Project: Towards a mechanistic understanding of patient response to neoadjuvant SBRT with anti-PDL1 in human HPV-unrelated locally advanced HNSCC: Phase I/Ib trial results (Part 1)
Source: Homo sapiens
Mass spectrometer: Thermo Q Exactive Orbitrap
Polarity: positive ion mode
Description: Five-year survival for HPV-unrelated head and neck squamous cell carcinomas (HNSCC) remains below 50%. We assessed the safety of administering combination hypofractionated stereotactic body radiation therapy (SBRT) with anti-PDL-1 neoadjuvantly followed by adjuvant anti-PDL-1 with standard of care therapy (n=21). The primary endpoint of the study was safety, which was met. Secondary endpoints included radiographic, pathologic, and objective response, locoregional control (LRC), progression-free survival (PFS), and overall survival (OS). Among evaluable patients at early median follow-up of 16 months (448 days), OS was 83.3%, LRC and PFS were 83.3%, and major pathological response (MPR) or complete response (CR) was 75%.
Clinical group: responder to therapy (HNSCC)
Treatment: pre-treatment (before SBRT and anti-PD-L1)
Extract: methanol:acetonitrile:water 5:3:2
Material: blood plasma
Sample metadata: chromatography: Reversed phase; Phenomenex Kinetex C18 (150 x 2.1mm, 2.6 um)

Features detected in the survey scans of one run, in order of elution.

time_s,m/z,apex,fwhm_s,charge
104,170.060,1.2e5,1,-
104,130.065,1.2e5,1,-
104,206.094,1.2e5,1,-
104,399.894,7.9e4,2,-
104,117.058,6.0e4,2,-
104,360.404,4.8e4,5,-
104,126.091,4.8e4,8,-
104,95.061,4.5e4,9,-
104,305.178,3.9e4,12,-
104,150.077,2.9e4,2,-
104,209.138,3.3e5,2,-
104,283.175,2.3e5,2,-
104,133.086,1.1e5,3,-
104,195.113,1.0e5,2,-
104,124.051,8.0e4,53,-
104,521.900,5.4e4,2,-
104,203.091,5.2e4,1,-
104,269.107,3.4e4,4,-
104,133.101,2.9e4,3,-
104,300.201,2.9e5,2,-
104,178.134,1.9e5,2,-
104,223.117,1.0e5,2,-
104,245.099,6.2e4,1,-
104,180.102,3.1e4,5,-
105,158.117,2.2e5,1,-
105,175.079,1.8e5,2,-
105,179.128,1.6e5,2,-
105,327.201,1.5e5,1,-
105,115.076,1.5e5,3,-
105,295.129,1.5e5,1,-
105,224.128,1.4e5,2,-
105,137.987,1.3e5,3,-
105,151.075,1.2e5,3,-
105,201.110,1.1e5,2,-
105,143.070,9.6e4,2,-
105,314.180,8.5e4,1,-
105,169.977,8.2e4,3,-
105,143.107,8.1e4,3,-
105,199.096,7.7e4,3,-
105,130.008,7.3e4,3,-
105,125.096,6.8e4,6,-
105,171.101,6.8e4,5,-
105,109.522,6.4e4,3,-
105,111.541,5.4e4,12,-
105,149.071,5.2e4,5,-
105,165.091,5.1e4,3,-
105,83.082,4.3e4,5,-
105,144.138,4.1e4,22,-
105,177.112,4.0e4,1,-
105,264.090,4.0e4,7,-
105,88.113,3.7e4,2,-
105,107.086,3.6e4,2,-
105,174.128,3.6e4,6,-
105,115.964,3.5e4,3,-
105,122.097,3.5e4,8,-
105,199.133,3.4e4,2,-
105,149.060,3.4e4,2,-
105,172.206,3.2e4,48,-
105,155.993,3.0e4,2,-
105,199.988,3.0e5,3,-
105,246.170,3.0e5,1,-
105,192.105,2.1e5,1,-
105,123.041,2.0e5,4,-
105,143.039,2.0e5,3,-
105,247.144,1.9e5,1,-
105,125.986,1.8e5,3,-
105,219.123,1.6e5,4,-
105,89.507,1.6e5,4,-
105,151.035,1.6e5,3,-
105,390.139,1.5e5,1,-
105,69.046,1.3e5,3,-
105,136.076,1.2e5,4,-
105,135.102,1.1e5,3,-
105,97.992,1.0e5,3,-
105,159.083,1.0e5,4,-
105,227.175,1.0e5,2,-
105,124.087,9.9e4,4,-
105,139.988,9.8e4,3,-
105,127.075,9.3e4,5,-
105,171.034,9.3e4,3,-
105,195.993,9.1e4,3,-
105,99.081,8.9e4,4,-
105,145.035,8.6e4,3,-
105,199.029,8.5e4,4,-
105,346.009,8.3e4,3,-
105,215.016,8.2e4,2,-
105,167.107,8.2e4,3,-
105,184.985,7.8e4,2,-
105,508.188,7.6e4,1,-
105,173.078,7.6e4,2,-
105,208.039,7.2e4,1,-
105,183.102,6.7e4,4,-
105,185.117,6.1e4,3,-
105,241.104,6.0e4,2,-
105,143.997,5.9e4,2,-
105,434.169,5.7e4,1,-
105,158.096,5.7e4,1,-
105,264.180,5.6e4,1,-
105,287.148,5.6e4,15,-
105,227.983,5.5e4,3,-
105,217.107,5.5e4,3,-
105,656.226,5.5e4,2,-
105,121.065,5.1e4,3,-
105,152.995,4.8e4,2,-
105,94.547,4.5e4,3,-
105,240.180,4.5e4,2,-
105,172.133,4.3e4,3,-
105,173.030,4.3e4,2,-
105,162.998,4.2e4,3,-
105,178.990,4.0e4,3,-
105,658.740,3.7e4,2,-
105,190.993,3.7e4,3,-
105,168.102,3.6e4,2,-
105,185.081,3.5e4,2,-
105,168.123,3.4e4,2,-
105,111.985,3.3e4,2,-
105,235.133,3.2e4,2,-
105,432.280,2.5e5,2,-
105,388.123,2.3e5,1,-
105,503.891,2.0e5,2,-
105,81.521,2.0e5,4,-
105,102.536,1.7e5,3,-
105,300.101,1.7e5,2,-
105,112.018,1.6e5,3,-
105,177.054,1.2e5,2,-
105,223.988,1.2e5,3,-
105,156.991,1.2e5,3,-
105,110.522,1.1e5,3,-
105,172.956,8.1e4,2,-
105,89.060,7.2e4,6,-
105,161.057,7.1e4,1,-
105,200.972,7.1e4,3,-
105,156.102,6.4e4,3,-
105,263.139,5.8e4,1,-
105,137.096,5.1e4,6,-
105,73.533,5.1e4,12,-
105,173.081,4.7e4,1,-
105,177.102,4.5e4,2,-
105,190.050,4.4e4,3,-
105,174.112,4.1e4,3,-
105,141.983,4.0e4,1,-
105,118.050,3.5e4,3,-
105,97.040,3.3e4,8,-
105,121.101,2.7e4,2,-
106,375.261,3.3e5,2,-
106,476.306,1.4e5,1,-
106,80.050,1.3e5,6,-
106,132.044,1.2e5,2,-
106,131.534,1.0e5,2,-
106,95.044,9.8e4,3,-
106,111.519,8.8e4,3,-
106,85.085,8.6e4,4,-
106,82.066,8.4e4,3,-
106,97.065,8.2e4,3,-
106,164.067,7.6e4,4,-
106,213.112,7.4e4,2,-
106,109.023,7.4e4,3,-
106,94.546,7.3e4,4,-
106,118.032,6.8e4,4,-
106,167.998,6.1e4,3,-
106,155.154,5.4e4,1,-
106,81.045,5.1e4,3,-
106,90.508,4.8e4,3,-
106,111.522,4.5e4,2,-
106,151.112,3.9e4,3,-
106,115.095,3.5e4,2,-
106,150.055,3.5e4,5,-
106,160.133,1.3e5,1,-
106,202.053,1.1e5,1,-
106,196.017,5.8e4,2,-
106,287.100,3.1e5,2,-
106,267.180,2.1e5,2,-
106,196.085,1.8e5,1,-
106,197.128,1.4e5,2,-
106,248.091,9.7e4,1,-
107,664.158,3.1e5,2,-
107,243.134,3.0e5,2,-
107,829.570,2.9e5,2,2
107,430.091,2.2e5,2,-
107,737.397,3.3e5,1,3
107,163.057,2.8e5,2,-
107,737.841,2.7e5,2,-
107,829.947,2.6e5,2,-
107,243.063,2.5e5,2,-
107,141.091,1.8e5,2,-
107,663.759,1.6e5,2,2
107,447.153,1.6e5,1,-
107,123.081,1.5e5,4,-
107,304.212,1.5e5,1,-
107,102.067,1.3e5,6,-
107,431.189,1.5e5,1,-
107,300.053,1.3e5,2,-
108,186.076,1.2e5,4,-
108,292.102,2.1e5,3,-
108,366.139,2.1e5,3,-
108,121.029,1.9e5,3,-
109,213.142,3.4e5,3,-
109,589.792,2.2e5,4,-
109,201.112,1.5e5,1,-
110,307.111,2.8e5,2,-
110,85.065,2.8e5,4,-
110,89.507,1.7e5,6,-
110,223.988,1.6e5,4,-
110,123.041,1.3e5,6,-
110,86.061,1.1e5,8,-
110,146.081,1.0e5,5,-
110,110.522,1.2e5,7,-
110,139.018,3.2e5,7,-
110,172.133,2.7e5,3,-
110,555.176,2.2e5,6,-
110,284.206,1.8e5,2,-
110,227.154,1.5e5,3,-
110,158.117,1.4e5,3,-
110,183.101,1.4e5,3,-
110,224.063,1.3e5,9,-
110,137.096,1.0e5,9,-
111,355.069,1.6e5,7,-
111,556.173,1.4e5,6,-
111,143.034,1.4e5,9,-
111,181.086,1.4e5,2,-
111,373.097,1.3e5,8,-
111,116.107,1.3e5,4,-
111,572.766,1.2e5,2,-
111,636.758,9.8e4,3,-
111,117.091,7.4e4,3,-
111,628.194,2.9e5,6,1
111,389.111,2.5e5,5,-
111,332.242,2.1e5,2,-
111,304.175,2.0e5,6,-
111,185.059,1.7e5,3,-
111,214.144,1.5e5,2,-
111,181.072,1.5e5,4,-
111,72.082,1.3e5,7,-
111,371.326,1.3e5,4,-
111,480.157,1.2e5,6,-
111,125.096,1.1e5,3,-
111,123.117,1.1e5,3,-
111,171.101,1.0e5,5,-
111,537.148,9.4e4,5,-
111,88.076,2.3e5,6,-
111,90.056,2.0e5,6,-
111,251.185,1.7e5,3,-
111,102.055,1.7e5,5,-
111,132.102,1.6e5,6,-
111,141.091,1.6e5,4,-
111,171.076,1.6e5,6,-
111,225.112,1.5e5,4,-
111,115.039,1.4e5,4,-
111,82.066,1.3e5,4,-
111,283.263,1.2e5,6,-
111,146.060,1.1e5,6,-
111,103.051,1.1e5,9,-
111,125.071,1.0e5,5,-
111,632.806,9.6e4,4,-
111,139.050,8.6e4,4,-
111,143.107,8.1e4,3,-
111,173.078,7.4e4,6,-
112,216.906,2.0e5,2,-
112,133.101,1.4e5,3,-
112,118.065,1.4e5,6,-
112,464.131,1.2e5,7,-
112,137.132,3.2e5,4,-
112,92.050,3.0e5,2,-
112,151.112,3.0e5,3,-
112,80.050,2.9e5,4,-
112,227.128,2.4e5,3,-
112,465.269,2.2e5,2,-
112,186.221,2.2e5,2,-
112,113.071,2.1e5,9,-
112,205.143,2.0e5,2,-
112,165.031,1.9e5,4,-
112,109.102,1.8e5,4,-
112,219.122,1.8e5,5,-
112,521.189,1.8e5,3,-
112,123.081,1.7e5,6,-
112,96.081,1.7e5,2,-
112,225.060,1.3e5,5,-
112,482.295,1.2e5,2,-
112,81.071,1.1e5,4,-
112,523.184,9.1e4,2,-
112,102.067,3.0e5,10,-
112,292.015,2.6e5,2,-
112,328.084,2.5e5,3,-
112,86.097,2.1e5,7,-
112,372.101,2.1e5,9,-
112,277.102,2.0e5,3,-
112,328.060,2.0e5,3,-
112,169.122,2.0e5,3,-
112,279.159,1.9e5,8,-
112,302.232,1.6e5,1,-
112,312.217,1.6e5,2,-
112,112.076,1.3e5,4,-
112,464.191,1.3e5,2,-
112,398.326,1.3e5,2,-
112,519.138,1.2e5,4,-
112,160.087,1.2e5,2,-
112,130.159,9.7e4,5,-
112,199.180,9.6e4,4,-
113,508.172,3.1e5,3,1
113,190.071,2.9e5,6,-
113,190.097,2.1e5,2,-
113,167.107,2.0e5,4,-
113,82.639,1.8e5,5,-
113,330.084,1.8e5,3,-
113,371.110,1.6e5,2,-
113,127.112,1.5e5,5,-
113,110.060,1.4e5,6,-
113,199.169,1.4e5,5,-
113,454.292,1.4e5,2,-
113,242.011,1.2e5,2,-
113,149.045,1.2e5,4,-
113,570.353,1.1e5,3,-
113,95.061,1.1e5,7,-
113,287.148,1.1e5,4,-
113,239.128,1.1e5,2,-
113,75.056,1.1e5,7,-
113,318.052,8.5e4,2,-
113,112.018,3.1e5,8,-
113,209.117,3.1e5,2,-
113,315.143,2.0e5,2,-
113,208.073,1.9e5,3,-
113,99.056,1.7e5,3,-
113,115.087,1.6e5,3,-
113,327.216,1.4e5,3,-
113,345.227,1.3e5,3,-
113,90.092,9.6e4,6,-
113,195.101,9.1e4,3,-
113,303.180,8.5e4,2,-
113,152.071,7.6e4,2,-
113,398.275,7.5e4,2,-
113,445.120,2.1e5,9,-
113,326.209,1.5e5,2,-
113,507.232,1.5e5,1,-
113,247.154,1.3e5,3,-
113,89.060,1.0e5,3,-
113,90.508,8.5e4,3,-
113,157.122,8.5e4,3,-
113,297.242,6.0e4,6,-
114,109.023,1.1e5,6,-
114,107.071,9.7e4,4,-
114,176.071,5.0e4,2,-
114,207.101,1.2e5,3,-
114,184.985,9.8e4,5,-
114,151.075,6.6e4,7,-
114,131.534,2.9e5,9,-
114,158.986,6.5e4,5,-
114,208.039,4.8e4,2,-
114,168.065,4.7e4,2,-
115,98.985,2.6e5,3,-
115,140.011,2.0e5,4,-
115,705.580,2.0e5,7,-
115,482.324,2.0e5,8,-
115,156.991,1.9e5,8,-
115,254.138,1.8e5,2,-
115,111.519,1.5e5,8,-
115,585.270,1.4e5,3,1
115,582.206,1.3e5,4,1
115,132.531,1.3e5,5,-
115,139.988,1.3e5,8,-
115,566.321,1.2e5,3,-
115,164.067,1.2e5,2,-
115,69.046,1.1e5,9,-
115,139.112,1.1e5,4,-
115,240.159,1.0e5,2,-
115,181.014,9.0e4,4,-
115,113.964,8.2e4,3,-
115,656.224,8.1e4,4,-
115,212.164,7.5e4,4,-
115,236.149,7.1e4,4,-
115,702.212,6.7e4,5,1
115,269.211,6.7e4,7,-
115,167.998,6.4e4,4,-
115,508.188,6.4e4,4,-
115,127.075,6.3e4,5,-
115,398.193,6.1e4,5,-
115,125.082,5.7e4,3,-
115,288.160,5.3e4,5,-
115,141.983,5.3e4,2,-
115,508.375,5.0e4,5,-
115,96.045,4.7e4,4,-
115,466.329,4.3e4,3,-
115,285.169,4.0e4,2,-
115,313.162,3.3e5,3,-
115,429.152,2.8e5,2,1
115,510.355,2.3e5,7,1
115,81.045,1.5e5,13,-
115,362.115,1.3e5,3,-
115,504.308,1.1e5,5,-
115,220.583,1.1e5,3,-
115,786.656,1.0e5,7,-
115,205.122,9.2e4,3,-
115,181.122,7.9e4,4,-
115,382.271,7.8e4,3,-
115,171.138,7.6e4,4,-
115,346.009,7.3e4,4,-
115,161.096,6.6e4,3,-
115,213.142,6.3e4,7,-
115,246.142,6.1e4,2,-
115,211.169,6.0e4,4,-
115,309.227,5.8e4,3,-
